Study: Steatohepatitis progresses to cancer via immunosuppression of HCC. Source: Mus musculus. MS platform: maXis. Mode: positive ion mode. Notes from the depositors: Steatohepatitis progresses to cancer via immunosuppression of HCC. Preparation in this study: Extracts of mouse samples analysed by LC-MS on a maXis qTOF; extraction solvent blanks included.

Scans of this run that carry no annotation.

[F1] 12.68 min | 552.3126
[142.9377 = 100%, 149.1331 = 6%, 184.8930 = 7%, 218.0871 = 5%, 283.3232 = 9%, 287.0614 = 6%, 465.3201 = 6%, 471.8327 = 9%, 481.4960 = 8%, 510.7399 = 5%, 511.2213 = 7%, 511.2830 = 49%, 512.2811 = 17%, 513.2808 = 9%, 537.9893 = 14%, 549.3933 = 9%, 549.5184 = 10%, 550.6189 = 6%]

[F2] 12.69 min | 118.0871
[76.9361 = 8%, 81.9770 = 4%, 92.9485 = 10%, 118.0858 = 100%]

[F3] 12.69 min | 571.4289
[89.0629 = 6%, 121.1056 = 6%, 124.0550 = 7%, 164.9212 = 35%, 191.1073 = 8%, 193.1160 = 6%, 227.1708 = 8%, 264.2693 = 11%, 303.2225 = 9%, 323.2590 = 6%, 337.1708 = 6%, 424.4963 = 8%, 487.4718 = 8%, 568.5668 = 8%, 569.3289 = 8%, 569.4186 = 100%, 569.5005 = 9%, 571.4368 = 82%]

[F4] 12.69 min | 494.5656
[101.0707 = 3%, 117.0899 = 2%, 164.9269 = 3%, 168.0080 = 3%, 168.1376 = 3%, 191.1466 = 5%, 208.8781 = 3%, 232.8633 = 3%, 281.1753 = 3%, 355.6602 = 3%, 424.2088 = 3%, 450.2973 = 3%, 452.9573 = 3%, 465.2252 = 3%, 471.7919 = 3%, 476.2606 = 3%, 492.2672 = 3%, 494.5670 = 100%]

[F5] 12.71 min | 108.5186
[107.9657 = 55%, 108.0522 = 100%, 108.5176 = 94%]

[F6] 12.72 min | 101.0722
[100.0777 = 19%, 101.0440 = 3%, 101.0722 = 100%, 101.1063 = 3%]

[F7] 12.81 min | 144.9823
[85.0420 = 5%, 103.9607 = 6%, 104.0476 = 6%, 114.9572 = 4%, 117.9628 = 4%, 121.9661 = 100%, 122.9493 = 5%, 122.9692 = 2%, 123.9630 = 5%, 131.9648 = 11%, 132.9751 = 7%, 133.9608 = 6%, 144.9814 = 73%]

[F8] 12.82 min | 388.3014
[106.0661 = 100%, 107.0698 = 14%, 117.9831 = 6%, 163.9630 = 8%, 170.0936 = 7%, 184.8882 = 14%, 192.8968 = 7%, 220.8600 = 7%, 317.8549 = 7%, 330.3256 = 5%, 346.0356 = 5%, 347.2338 = 6%, 369.1991 = 10%, 386.2520 = 6%, 386.3106 = 8%]

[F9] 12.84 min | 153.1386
[152.1014 = 10%, 153.0679 = 9%, 153.1105 = 32%, 153.1379 = 100%]

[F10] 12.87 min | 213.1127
[130.0874 = 34%, 140.0441 = 5%, 162.0737 = 9%, 170.0792 = 8%, 181.0641 = 6%, 213.1141 = 100%]

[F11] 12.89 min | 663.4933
[86.0596 = 1%, 128.0361 = 2%, 301.2126 = 2%, 324.3378 = 1%, 421.2651 = 3%, 576.4693 = 5%, 577.4681 = 2%, 627.4316 = 2%, 628.4537 = 1%, 629.5386 = 1%, 643.5330 = 1%, 645.4775 = 1%, 659.5360 = 2%, 660.5285 = 13%, 661.4417 = 2%, 661.4851 = 3%, 661.5352 = 8%, 663.4918 = 100%]

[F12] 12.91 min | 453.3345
[80.9489 = 5%, 187.0382 = 29%, 205.0581 = 9%, 206.0463 = 3%, 216.9160 = 5%, 284.8160 = 5%, 285.7998 = 10%, 303.8317 = 6%, 313.2948 = 7%, 342.7726 = 6%, 393.0071 = 5%, 434.4044 = 6%, 449.7801 = 3%, 451.2024 = 6%, 451.2335 = 10%, 451.2917 = 5%, 451.3514 = 7%, 453.3320 = 100%]

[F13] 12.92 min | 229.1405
[98.0946 = 8%, 119.9800 = 5%, 141.9669 = 3%, 141.9836 = 4%, 148.0847 = 8%, 149.0752 = 5%, 163.9623 = 5%, 172.0870 = 5%, 183.9700 = 4%, 185.0852 = 4%, 186.1299 = 8%, 187.0583 = 6%, 189.1099 = 6%, 211.1405 = 11%, 229.1387 = 100%]

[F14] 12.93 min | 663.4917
[102.0750 = 3%, 209.1147 = 2%, 334.2349 = 2%, 417.2733 = 2%, 421.2643 = 8%, 422.2741 = 2%, 452.7346 = 2%, 569.4920 = 4%, 576.4684 = 3%, 605.4703 = 3%, 627.4431 = 2%, 645.4402 = 3%, 646.4894 = 3%, 660.5174 = 14%, 661.3372 = 3%, 661.5021 = 6%, 661.5401 = 6%, 663.4891 = 100%]

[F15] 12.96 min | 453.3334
[89.0563 = 6%, 173.1558 = 4%, 187.0371 = 82%, 202.8994 = 4%, 205.0405 = 11%, 212.0854 = 4%, 223.0624 = 7%, 297.2543 = 5%, 413.2724 = 5%, 451.2780 = 12%, 453.3317 = 100%]

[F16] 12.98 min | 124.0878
[83.0617 = 4%, 84.0561 = 1%, 93.1147 = 1%, 97.0356 = 1%, 115.9665 = 1%, 122.0575 = 1%, 124.0880 = 100%]

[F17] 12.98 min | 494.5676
[85.1030 = 5%, 113.1308 = 5%, 122.1030 = 6%, 154.0807 = 4%, 190.8757 = 3%, 238.9323 = 4%, 270.3080 = 4%, 282.8051 = 4%, 310.8277 = 4%, 321.9472 = 5%, 329.1233 = 4%, 363.1913 = 4%, 385.7569 = 5%, 403.3624 = 4%, 411.7876 = 3%, 415.8101 = 5%, 453.3300 = 11%, 494.5683 = 100%]

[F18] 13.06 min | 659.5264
[90.9764 = 6%, 101.0749 = 6%, 119.0935 = 7%, 213.0432 = 6%, 223.0605 = 7%, 271.8614 = 7%, 307.2683 = 7%, 335.9746 = 8%, 349.2158 = 6%, 384.2689 = 7%, 541.4901 = 6%, 591.3891 = 9%, 621.4168 = 6%, 641.5097 = 8%, 656.5099 = 22%, 657.3132 = 6%, 657.5131 = 25%, 659.5205 = 100%]

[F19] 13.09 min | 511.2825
[142.9398 = 100%, 153.9997 = 5%, 190.0022 = 9%, 213.0070 = 7%, 236.2371 = 6%, 258.1173 = 8%, 264.2716 = 9%, 333.2823 = 5%, 373.2498 = 6%, 437.3392 = 7%, 470.3573 = 7%, 474.4715 = 5%, 491.3261 = 7%, 492.4713 = 9%, 494.3405 = 6%, 508.5764 = 14%, 509.1209 = 5%, 511.2890 = 25%]

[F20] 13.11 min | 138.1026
[119.9600 = 10%, 138.1018 = 100%]

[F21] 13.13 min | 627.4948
[135.0821 = 2%, 160.0573 = 2%, 223.1212 = 2%, 273.2618 = 3%, 299.0537 = 2%, 353.7758 = 2%, 356.6895 = 3%, 374.2378 = 3%, 525.1477 = 3%, 539.4555 = 2%, 573.4225 = 2%, 609.4890 = 4%, 611.5005 = 6%, 624.5058 = 2%, 624.5367 = 2%, 625.3865 = 4%, 625.4818 = 37%, 627.4908 = 100%]

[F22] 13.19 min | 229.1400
[119.9758 = 3%, 130.0895 = 4%, 133.0776 = 4%, 145.9380 = 3%, 145.9549 = 5%, 148.0889 = 10%, 149.0670 = 3%, 163.9659 = 2%, 169.9870 = 3%, 173.1377 = 6%, 181.9613 = 4%, 186.9794 = 10%, 187.9876 = 5%, 188.0822 = 3%, 188.9093 = 3%, 189.1091 = 3%, 215.1320 = 4%, 229.1399 = 100%]

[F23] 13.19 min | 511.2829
[120.0903 = 6%, 135.1189 = 12%, 142.9395 = 100%, 144.9335 = 11%, 160.9511 = 8%, 161.1328 = 5%, 236.2370 = 15%, 265.2520 = 7%, 275.0870 = 8%, 310.8022 = 5%, 409.3772 = 5%, 413.2589 = 7%, 469.3615 = 13%, 493.5034 = 9%, 493.5510 = 5%, 495.5030 = 5%, 508.5437 = 10%, 511.2796 = 13%]

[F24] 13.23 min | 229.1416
[90.0539 = 6%, 95.0622 = 6%, 116.9564 = 6%, 119.9762 = 6%, 141.9783 = 7%, 163.9607 = 3%, 184.8884 = 6%, 186.9767 = 11%, 189.1218 = 9%, 204.9940 = 4%, 205.9908 = 5%, 229.1413 = 100%]

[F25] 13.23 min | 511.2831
[137.1343 = 5%, 142.9369 = 100%, 143.9413 = 8%, 180.8877 = 5%, 187.0566 = 6%, 207.1765 = 6%, 215.0001 = 5%, 287.0853 = 6%, 326.7858 = 6%, 339.1911 = 7%, 341.2007 = 5%, 492.4160 = 6%, 493.4767 = 6%, 508.3257 = 8%, 508.5456 = 16%, 508.5936 = 7%, 509.5414 = 14%, 511.2821 = 26%]

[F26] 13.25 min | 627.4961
[125.0765 = 2%, 184.1737 = 2%, 189.1291 = 2%, 225.0405 = 2%, 317.2087 = 2%, 318.2050 = 2%, 346.2497 = 2%, 487.3844 = 2%, 609.4746 = 2%, 611.5145 = 3%, 612.5135 = 3%, 624.3963 = 3%, 624.4784 = 2%, 624.5887 = 2%, 625.2970 = 4%, 625.3851 = 3%, 625.4818 = 20%, 627.4937 = 100%]

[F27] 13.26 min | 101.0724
[88.0058 = 6%, 89.0047 = 5%, 98.0084 = 7%, 101.0729 = 100%]

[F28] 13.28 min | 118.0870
[86.0996 = 11%, 118.0862 = 100%]

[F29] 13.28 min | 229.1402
[116.9543 = 5%, 145.0504 = 7%, 147.9624 = 4%, 164.9628 = 5%, 184.8885 = 4%, 189.1173 = 5%, 211.1178 = 5%, 229.1415 = 100%]

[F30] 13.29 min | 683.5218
[115.0276 = 4%, 142.9405 = 5%, 155.1095 = 3%, 186.0936 = 3%, 191.1829 = 4%, 264.2639 = 4%, 293.2633 = 4%, 338.1800 = 5%, 629.4357 = 5%, 641.3930 = 6%, 645.4484 = 3%, 651.4927 = 7%, 680.4155 = 5%, 680.5014 = 19%, 680.6110 = 5%, 680.8079 = 4%, 681.5002 = 18%, 683.5267 = 100%]

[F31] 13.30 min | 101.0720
[89.0030 = 8%, 101.0728 = 100%]

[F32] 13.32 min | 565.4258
[164.9144 = 4%, 173.0935 = 28%, 191.1059 = 11%, 243.1362 = 4%, 258.1588 = 24%, 259.1599 = 7%, 264.1149 = 5%, 264.2713 = 9%, 265.2727 = 5%, 282.3139 = 9%, 330.2529 = 29%, 331.2614 = 6%, 405.3816 = 6%, 526.4995 = 4%, 544.4977 = 13%, 545.5056 = 4%, 547.4952 = 5%, 565.4186 = 100%]

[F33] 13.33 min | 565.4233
[173.0939 = 12%, 201.0885 = 2%, 258.1588 = 21%, 259.1663 = 4%, 264.2656 = 4%, 265.2486 = 3%, 273.1861 = 5%, 282.2791 = 6%, 311.3160 = 4%, 329.2468 = 2%, 330.2504 = 18%, 331.2603 = 5%, 526.4920 = 2%, 544.5140 = 7%, 545.5098 = 8%, 562.4621 = 4%, 563.4388 = 6%, 565.4236 = 100%]

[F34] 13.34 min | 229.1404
[80.9491 = 6%, 110.9091 = 12%, 119.9754 = 13%, 120.9652 = 6%, 123.1166 = 7%, 163.9645 = 7%, 184.8792 = 6%, 186.9709 = 5%, 211.1291 = 10%, 229.1402 = 100%]

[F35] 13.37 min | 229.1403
[83.0575 = 9%, 119.9717 = 7%, 141.9814 = 6%, 161.0732 = 8%, 163.9647 = 6%, 169.0670 = 8%, 180.9161 = 9%, 182.8910 = 7%, 184.8889 = 6%, 186.9778 = 12%, 229.1421 = 100%]

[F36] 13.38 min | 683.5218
[142.9425 = 10%, 158.9706 = 5%, 169.0563 = 6%, 208.1415 = 4%, 224.1172 = 4%, 288.2762 = 5%, 347.2571 = 4%, 348.2680 = 4%, 359.2019 = 6%, 450.0612 = 4%, 495.2613 = 4%, 544.3530 = 4%, 664.5209 = 3%, 680.4973 = 14%, 681.5026 = 16%, 681.5554 = 10%, 681.6156 = 3%, 683.5217 = 100%]

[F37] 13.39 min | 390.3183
[85.1028 = 10%, 106.0665 = 100%, 123.0435 = 6%, 223.0593 = 6%, 226.9939 = 10%, 258.1160 = 3%, 321.8784 = 6%, 344.2209 = 7%, 371.2593 = 11%, 373.2118 = 8%]

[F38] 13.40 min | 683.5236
[90.0542 = 4%, 101.0763 = 5%, 122.0250 = 4%, 214.1210 = 3%, 282.1617 = 4%, 307.2591 = 6%, 403.2706 = 4%, 430.3864 = 3%, 436.8376 = 4%, 471.3648 = 5%, 476.5167 = 4%, 554.4102 = 4%, 641.5299 = 4%, 645.5587 = 3%, 680.4947 = 17%, 681.4975 = 20%, 681.6446 = 4%, 683.5226 = 100%]

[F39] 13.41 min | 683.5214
[101.0694 = 4%, 142.9397 = 6%, 149.1321 = 3%, 185.0051 = 3%, 214.0919 = 3%, 223.1283 = 4%, 261.2286 = 3%, 307.2584 = 6%, 346.2471 = 4%, 396.2548 = 4%, 440.8026 = 4%, 514.3130 = 3%, 607.4612 = 7%, 657.7531 = 3%, 680.3636 = 3%, 680.4954 = 16%, 681.4938 = 22%, 683.5222 = 100%]

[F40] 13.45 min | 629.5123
[184.0314 = 2%, 223.0663 = 3%, 232.0629 = 2%, 283.2640 = 2%, 345.2316 = 3%, 446.1201 = 3%, 528.4459 = 2%, 534.5378 = 3%, 568.0590 = 4%, 581.8632 = 3%, 611.5125 = 4%, 612.5486 = 3%, 613.5103 = 10%, 614.5185 = 5%, 626.3986 = 3%, 626.4578 = 3%, 627.4978 = 91%, 629.5090 = 100%]

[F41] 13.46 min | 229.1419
[119.9796 = 9%, 131.0777 = 4%, 145.9666 = 4%, 146.9555 = 7%, 149.0642 = 2%, 149.0884 = 3%, 160.0935 = 2%, 173.1093 = 6%, 183.9757 = 6%, 184.8813 = 5%, 188.1216 = 3%, 190.0999 = 3%, 190.9063 = 4%, 201.1060 = 5%, 213.1248 = 4%, 229.1418 = 100%]

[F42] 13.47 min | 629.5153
[83.0849 = 4%, 132.0187 = 3%, 142.9371 = 3%, 233.1515 = 4%, 253.2527 = 3%, 267.1316 = 7%, 285.0127 = 3%, 291.2018 = 3%, 301.2180 = 4%, 516.9248 = 4%, 582.4974 = 5%, 611.5127 = 4%, 614.5234 = 5%, 626.4843 = 15%, 626.5726 = 5%, 627.4354 = 8%, 627.5013 = 100%, 629.5099 = 78%]

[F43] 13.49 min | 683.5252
[133.1053 = 4%, 142.9376 = 9%, 237.1231 = 5%, 315.1941 = 4%, 380.2104 = 5%, 431.3831 = 4%, 445.3813 = 5%, 489.4359 = 4%, 543.4008 = 4%, 571.0436 = 4%, 610.9312 = 4%, 620.4047 = 4%, 623.4481 = 4%, 680.4861 = 10%, 680.5394 = 7%, 681.4543 = 5%, 681.5281 = 18%, 683.5222 = 100%]

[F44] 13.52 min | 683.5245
[205.1174 = 5%, 218.0869 = 4%, 263.1634 = 6%, 324.2046 = 4%, 377.2845 = 6%, 380.2231 = 5%, 384.2626 = 5%, 511.2782 = 4%, 639.4592 = 4%, 641.4152 = 5%, 648.6166 = 5%, 652.7966 = 4%, 680.3298 = 4%, 680.4821 = 13%, 681.3755 = 8%, 681.4502 = 5%, 681.5077 = 20%, 683.5267 = 100%]

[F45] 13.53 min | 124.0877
[79.0557 = 1%, 83.0618 = 1%, 124.0874 = 100%]

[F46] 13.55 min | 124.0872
[83.0607 = 2%, 124.0872 = 100%]

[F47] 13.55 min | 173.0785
[130.0640 = 16%, 173.0783 = 100%]

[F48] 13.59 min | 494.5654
[92.0313 = 3%, 92.0832 = 2%, 148.9908 = 2%, 175.0296 = 2%, 181.0793 = 3%, 208.0715 = 3%, 234.0483 = 3%, 310.7209 = 6%, 319.7997 = 2%, 324.1341 = 4%, 352.8013 = 2%, 376.9790 = 3%, 407.8667 = 4%, 452.3518 = 3%, 470.8647 = 4%, 489.7798 = 2%, 489.8053 = 4%, 494.5624 = 100%]

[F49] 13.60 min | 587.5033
[80.9536 = 6%, 101.0555 = 6%, 145.1052 = 7%, 149.1401 = 6%, 158.9680 = 6%, 191.1892 = 6%, 250.1923 = 8%, 291.2292 = 6%, 333.2937 = 6%, 334.2942 = 7%, 370.1083 = 5%, 374.3575 = 6%, 507.3282 = 6%, 523.4449 = 9%, 541.4513 = 8%, 569.4898 = 11%, 570.5140 = 7%, 587.5074 = 100%]

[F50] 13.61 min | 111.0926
[89.0018 = 100%, 97.0091 = 76%]

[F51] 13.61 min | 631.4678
[165.0890 = 6%, 263.1602 = 8%, 267.1333 = 29%, 294.9359 = 6%, 295.1710 = 5%, 307.2612 = 8%, 319.2742 = 6%, 324.2027 = 66%, 325.2017 = 19%, 370.4135 = 5%, 371.0985 = 5%, 445.3898 = 6%, 527.3781 = 6%, 613.5228 = 14%, 628.5018 = 22%, 629.3814 = 13%, 629.5135 = 75%, 631.4655 = 100%]

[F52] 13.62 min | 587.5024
[135.1116 = 9%, 137.1326 = 6%, 155.0854 = 6%, 171.1194 = 9%, 195.1049 = 11%, 203.1792 = 6%, 333.2831 = 8%, 346.2503 = 7%, 374.9203 = 5%, 412.3904 = 7%, 475.4113 = 6%, 523.4500 = 11%, 524.4670 = 7%, 569.4987 = 8%, 570.4976 = 7%, 584.5530 = 7%, 585.4780 = 7%, 587.5093 = 100%]

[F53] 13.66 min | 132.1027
[86.0980 = 100%, 87.1015 = 3%, 109.0175 = 5%, 121.0283 = 4%, 121.9693 = 16%, 132.1032 = 73%]

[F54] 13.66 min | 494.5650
[158.9633 = 5%, 187.0095 = 2%, 188.0419 = 3%, 235.0789 = 2%, 241.1095 = 2%, 246.8147 = 3%, 284.0906 = 2%, 291.7731 = 3%, 295.0435 = 2%, 337.1192 = 2%, 337.7873 = 2%, 340.2921 = 2%, 383.7987 = 2%, 427.1497 = 2%, 455.0078 = 2%, 487.8170 = 2%, 492.5335 = 2%, 494.5654 = 100%]

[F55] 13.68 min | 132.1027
[86.0980 = 100%, 106.0166 = 7%, 110.9116 = 4%, 112.0181 = 2%, 115.9506 = 4%, 121.9660 = 5%, 132.1030 = 91%]

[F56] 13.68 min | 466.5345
[121.9073 = 14%, 132.1039 = 3%, 162.1314 = 4%, 162.9939 = 2%, 164.9834 = 2%, 173.0714 = 4%, 193.0271 = 3%, 226.9513 = 1%, 242.2861 = 8%, 296.8513 = 2%, 360.1309 = 2%, 387.3684 = 2%, 421.2009 = 3%, 466.5371 = 100%]

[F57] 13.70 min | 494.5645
[123.0326 = 4%, 198.2273 = 3%, 201.0416 = 4%, 224.9616 = 4%, 243.2851 = 3%, 284.3570 = 4%, 303.8382 = 4%, 321.1938 = 4%, 336.0410 = 4%, 351.0868 = 3%, 379.2056 = 3%, 425.2437 = 4%, 425.3549 = 3%, 433.2773 = 5%, 479.4133 = 3%, 489.7988 = 4%, 492.5480 = 4%, 494.5639 = 100%]

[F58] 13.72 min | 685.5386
[83.0874 = 3%, 97.0668 = 3%, 101.0726 = 4%, 132.9900 = 3%, 150.1368 = 3%, 263.1590 = 5%, 267.1294 = 3%, 377.2548 = 4%, 445.3912 = 3%, 593.5046 = 3%, 609.4885 = 3%, 611.5041 = 4%, 631.4774 = 5%, 665.5509 = 4%, 682.1187 = 4%, 682.5407 = 5%, 683.5105 = 24%, 685.5338 = 100%]

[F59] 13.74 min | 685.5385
[101.0724 = 12%, 126.1049 = 2%, 161.1283 = 3%, 184.0531 = 2%, 184.9803 = 2%, 263.1568 = 3%, 315.2261 = 3%, 381.2973 = 2%, 400.2626 = 2%, 431.3307 = 3%, 445.3658 = 9%, 447.2911 = 2%, 586.4374 = 2%, 609.5060 = 3%, 653.5020 = 4%, 682.4678 = 4%, 683.5360 = 16%, 685.5382 = 100%]

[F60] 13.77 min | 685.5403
[101.0693 = 10%, 132.9658 = 3%, 187.0527 = 3%, 201.0872 = 4%, 263.1509 = 3%, 263.2381 = 3%, 288.1977 = 3%, 316.1941 = 3%, 325.8794 = 3%, 372.2430 = 6%, 383.2295 = 3%, 445.3562 = 7%, 595.4909 = 3%, 614.4024 = 4%, 631.5095 = 4%, 682.5161 = 6%, 683.5263 = 28%, 685.5437 = 100%]

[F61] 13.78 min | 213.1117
[133.9326 = 11%, 136.1094 = 18%, 137.0739 = 10%, 173.0633 = 11%, 185.1088 = 6%, 211.0718 = 9%, 213.1151 = 100%]

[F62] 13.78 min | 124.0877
[83.0614 = 3%, 108.0701 = 1%, 124.0878 = 100%]

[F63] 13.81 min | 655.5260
[178.1348 = 3%, 197.1505 = 4%, 220.9588 = 3%, 247.1638 = 3%, 258.9466 = 3%, 322.7193 = 3%, 346.2500 = 14%, 347.2555 = 6%, 348.2509 = 4%, 429.3690 = 3%, 440.9204 = 4%, 453.3295 = 3%, 465.8653 = 5%, 642.6074 = 5%, 652.4982 = 6%, 653.5096 = 70%, 653.5939 = 3%, 655.5241 = 100%]

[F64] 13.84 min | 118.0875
[116.9732 = 32%, 118.0869 = 100%]

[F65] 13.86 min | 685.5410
[124.0890 = 2%, 125.1324 = 2%, 180.1057 = 3%, 249.1518 = 2%, 263.1747 = 2%, 307.2476 = 2%, 372.2364 = 2%, 405.3036 = 2%, 467.7338 = 2%, 585.4567 = 4%, 595.5311 = 3%, 609.4865 = 2%, 631.4688 = 2%, 647.0256 = 2%, 674.1252 = 2%, 677.4680 = 2%, 683.5044 = 14%, 685.5393 = 100%]

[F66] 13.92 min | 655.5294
[80.9492 = 2%, 123.0428 = 3%, 189.1286 = 2%, 194.1304 = 6%, 216.0733 = 3%, 247.1645 = 4%, 275.1293 = 2%, 289.1814 = 2%, 330.2535 = 3%, 332.2617 = 3%, 346.2485 = 2%, 347.2462 = 3%, 447.3252 = 3%, 537.5002 = 2%, 587.5065 = 3%, 652.4962 = 3%, 653.5123 = 68%, 655.5250 = 100%]

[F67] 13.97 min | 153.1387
[111.0925 = 11%, 153.1397 = 100%]

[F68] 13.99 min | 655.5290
[90.9792 = 3%, 193.1219 = 3%, 226.8698 = 2%, 264.1641 = 2%, 309.2757 = 2%, 319.2218 = 2%, 346.2442 = 4%, 410.4378 = 2%, 429.3021 = 2%, 430.2969 = 2%, 585.5933 = 2%, 586.5032 = 3%, 587.4998 = 2%, 589.4297 = 3%, 615.4322 = 2%, 652.4979 = 2%, 653.5130 = 94%, 655.5233 = 100%]

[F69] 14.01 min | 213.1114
[130.0564 = 9%, 141.9764 = 10%, 166.1183 = 5%, 197.1006 = 13%, 213.1112 = 100%]

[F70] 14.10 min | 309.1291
[123.0398 = 7%, 133.1043 = 10%, 157.1011 = 16%, 172.0337 = 8%, 175.0384 = 7%, 184.8838 = 12%, 211.0928 = 10%, 241.0260 = 11%, 241.0670 = 5%, 268.1808 = 10%, 306.7025 = 8%, 307.1320 = 10%, 307.1872 = 8%, 309.1300 = 100%]

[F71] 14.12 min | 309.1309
[154.0979 = 7%, 162.9984 = 13%, 175.0343 = 10%, 179.0681 = 12%, 249.1031 = 5%, 264.9698 = 7%, 265.0493 = 15%, 309.1317 = 100%]

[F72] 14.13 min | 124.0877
[123.0565 = 1%, 123.0928 = 15%, 123.8957 = 1%, 123.9636 = 7%, 124.0410 = 4%, 124.0875 = 100%]

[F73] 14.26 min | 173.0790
[122.0928 = 6%, 158.0855 = 6%, 163.0379 = 5%, 173.0793 = 100%]

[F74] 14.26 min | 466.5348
[80.9476 = 4%, 90.9762 = 2%, 171.0360 = 3%, 226.9593 = 6%, 231.0014 = 3%, 286.8532 = 2%, 298.8575 = 5%, 300.1977 = 4%, 310.2543 = 2%, 422.7944 = 2%, 464.3557 = 3%, 466.5348 = 100%]
